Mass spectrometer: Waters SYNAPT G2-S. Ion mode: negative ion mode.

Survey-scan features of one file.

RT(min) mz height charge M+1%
0.65 333.059 1.5e4 - -
0.67 245.043 2.1e4 1 7
0.67 241.012 5.2e3 - -
0.69 197.808 5.2e4 - -
0.69 195.811 3.5e4 - -
0.69 171.006 2.6e4 - -
0.69 199.805 2.2e4 - -
0.69 78.959 7.1e3 - -
0.71 160.842 2.0e4 - -
0.71 162.839 2.0e4 1 2
0.72 271.004 7.4e4 - -
0.72 334.077 7.3e4 - -
0.72 433.056 3.3e4 - -
0.72 323.028 1.7e4 - -
0.72 300.039 1.4e4 - -
0.72 152.002 1.1e4 - -
0.72 595.108 7.2e3 - -
0.72 366.104 6.0e3 - -
0.72 272.999 5.5e3 - -
0.72 418.000 5.2e3 - -
0.72 580.051 4.6e3 - -
0.74 377.085 7.0e5 1 10
0.74 124.008 5.5e5 1 2
0.74 466.123 3.8e5 1 15
0.74 286.060 2.9e5 1 7
0.74 195.051 2.6e5 1 5
0.74 628.175 2.5e5 1 19
0.74 166.018 1.1e5 - -
0.74 337.077 5.1e4 - -
0.74 539.137 4.8e4 1 18
0.74 161.046 3.8e4 - -
0.74 448.112 2.9e4 1 19
0.74 196.029 2.7e4 1 6
0.74 425.080 2.7e4 1 14
0.74 256.050 2.2e4 - -
0.74 177.041 1.7e4 - -
0.74 79.958 1.7e4 - -
0.74 165.041 1.7e4 - -
0.74 179.056 1.6e4 - -
0.74 75.009 9.6e3 - -
0.74 215.033 8.3e3 - -
0.74 129.020 7.2e3 - -
0.74 308.098 6.6e3 - -
0.74 263.077 5.2e3 - -
0.77 470.150 3.1e4 - -
0.77 341.108 1.7e4 1 18
0.77 221.066 8.6e3 - -
0.79 267.073 2.5e5 - -
0.79 151.026 9.5e4 - -
0.79 330.046 7.8e4 - -
0.79 283.068 5.7e4 1 14
0.79 290.088 4.3e4 1 11
0.79 128.036 3.5e4 1 5
0.79 429.125 2.0e4 1 20
0.79 135.031 2.0e4 - -
0.79 346.055 1.8e4 - -
0.79 200.056 1.4e4 1 9
0.79 383.116 1.2e4 - -
0.79 108.021 7.5e3 - -
0.80 554.139 3.2e4 - -
0.80 279.039 1.1e4 1 16
0.80 611.143 1.0e4 - -
0.80 790.226 8.4e3 - -
0.80 133.014 8.2e3 - -
0.80 286.978 8.1e3 - -
0.80 180.066 7.4e3 - -
0.80 167.021 6.3e3 - -
0.80 115.004 5.2e3 - -
0.80 188.056 4.7e3 - -
0.80 449.030 4.6e3 - -
0.80 425.124 4.5e3 - -
0.82 146.046 1.5e4 1 8
0.82 142.051 8.2e3 - -
0.84 201.038 7.6e4 - -
0.84 89.025 4.8e4 - -
0.84 431.139 2.8e4 1 16
0.84 236.021 9.6e3 - -
0.84 260.057 5.3e3 - -
0.87 154.062 1.8e4 1 8
0.87 157.012 1.3e4 1 5
0.89 130.087 1.0e4 1 8
0.89 198.075 5.6e3 - -
0.91 112.986 3.4e4 1 2
0.91 248.960 1.5e4 1 4
0.91 264.934 1.3e4 - -
0.91 180.973 9.4e3 - -
0.91 332.921 8.5e3 - -
0.91 348.895 8.4e3 - -
0.91 416.882 6.2e3 - -
0.91 280.908 5.8e3 - -
0.91 316.947 5.0e3 - -
0.91 196.947 4.8e3 - -
0.91 500.843 4.5e3 - -
0.95 174.956 4.8e3 - -
1.07 201.038 9.0e3 1 6
1.07 240.049 6.3e3 - -
1.09 330.046 1.4e5 1 10
1.09 346.055 3.4e4 - -
1.09 128.035 2.8e4 1 6
1.09 135.031 2.6e4 1 6
1.09 290.088 8.4e3 - -
1.09 167.021 7.6e3 - -
1.09 302.051 6.8e3 - -
1.11 151.026 3.0e5 1 5
1.11 108.020 1.8e4 1 5
1.13 611.142 4.4e4 1 23
1.13 325.041 2.2e4 1 13
1.13 633.124 1.6e4 1 26
1.13 655.106 7.6e3 1 26
1.13 677.087 4.7e3 1 24
1.17 773.193 6.1e3 1 29
1.20 243.062 9.1e4 1 9
1.20 200.056 1.9e4 1 8
1.20 110.025 7.4e3 1 5
1.24 180.067 3.2e4 1 8
1.24 383.121 6.8e3 1 20
1.25 333.142 5.9e3 1 17
1.32 242.101 4.4e3 - -
1.42 256.116 1.0e4 1 12
1.44 283.163 2.8e4 1 13
1.44 130.087 2.6e4 1 7
1.45 198.075 8.1e3 1 10
1.55 420.149 3.1e4 1 18
1.55 710.209 5.1e3 1 32
1.55 142.051 4.8e3 1 4
1.57 267.073 5.0e5 1 9
1.57 557.134 6.7e4 1 21
1.57 135.031 1.7e4 1 6
1.57 847.194 1.4e4 1 39
1.57 432.113 6.6e3 1 26
1.57 325.031 4.6e3 1 10
1.59 625.121 7.5e3 1 27
1.59 582.201 6.3e3 1 27
1.60 335.060 1.7e4 1 15
1.64 282.084 6.4e3 1 13
1.70 429.125 2.6e4 1 17
1.70 497.112 9.0e3 1 18
1.70 383.113 4.6e3 1 22
2.08 283.068 3.5e4 1 11
2.08 351.055 7.1e3 1 17
2.08 151.026 4.7e3 1 8
2.37 232.029 4.5e3 1 12
2.57 294.029 5.5e3 1 14
2.60 351.132 5.1e4 1 18
2.60 487.106 4.9e3 1 21
2.61 164.072 7.0e4 1 9
2.61 232.059 2.5e4 1 12
2.61 147.045 1.3e4 1 9
2.93 566.121 4.8e3 1 16
3.08 218.103 3.4e4 1 9
3.08 286.090 1.3e4 1 10
3.10 662.155 2.0e4 1 27
3.10 684.137 6.0e3 1 28
3.10 706.119 4.7e3 1 31
3.33 134.047 6.4e3 1 10
3.35 323.088 5.2e3 - -
3.48 181.051 5.3e3 1 8
3.58 425.124 7.0e3 1 15
3.65 203.083 3.5e4 1 11
3.65 271.070 1.9e4 1 12
3.65 225.064 9.4e3 1 14
4.02 272.015 8.4e3 1 14
4.02 204.027 6.4e3 1 9
4.03 138.056 8.0e3 1 11
4.30 293.077 5.6e3 1 12
4.48 211.018 5.2e3 1 10
4.50 293.077 5.3e3 1 18
4.53 213.963 4.8e3 1 9
4.99 316.947 4.5e3 - -
5.19 404.191 7.6e3 1 21
5.26 112.986 7.5e3 1 4
5.28 248.960 6.5e3 - -
5.44 202.108 1.2e4 1 11
5.52 195.064 5.9e3 1 7
5.52 173.082 4.4e3 1 11
5.59 172.098 5.9e3 1 8
5.71 174.956 9.4e3 - -
5.74 236.093 6.3e3 1 10
5.94 163.034 7.4e3 - -
6.03 337.038 1.1e4 1 16
6.07 500.268 6.8e3 1 30
6.09 514.283 5.4e3 1 32
6.21 321.043 5.9e4 1 15
6.21 343.025 7.8e3 1 13
6.23 359.124 9.0e3 1 23
6.26 530.278 1.5e4 1 26
6.26 297.134 7.3e3 1 23
6.26 165.979 5.5e3 - -
6.27 241.073 1.4e4 - -
6.32 209.079 2.1e4 1 11
6.32 187.097 1.7e4 1 10
6.32 277.066 5.3e3 - -
6.44 360.148 1.4e4 1 21
6.44 660.340 5.1e3 1 40
6.47 786.230 7.4e3 1 36
6.49 650.256 2.2e4 1 31
6.49 718.243 1.5e4 1 28
6.51 514.377 1.4e5 1 11
6.52 582.270 2.6e5 1 24
6.52 1051.552 2.0e5 1 53
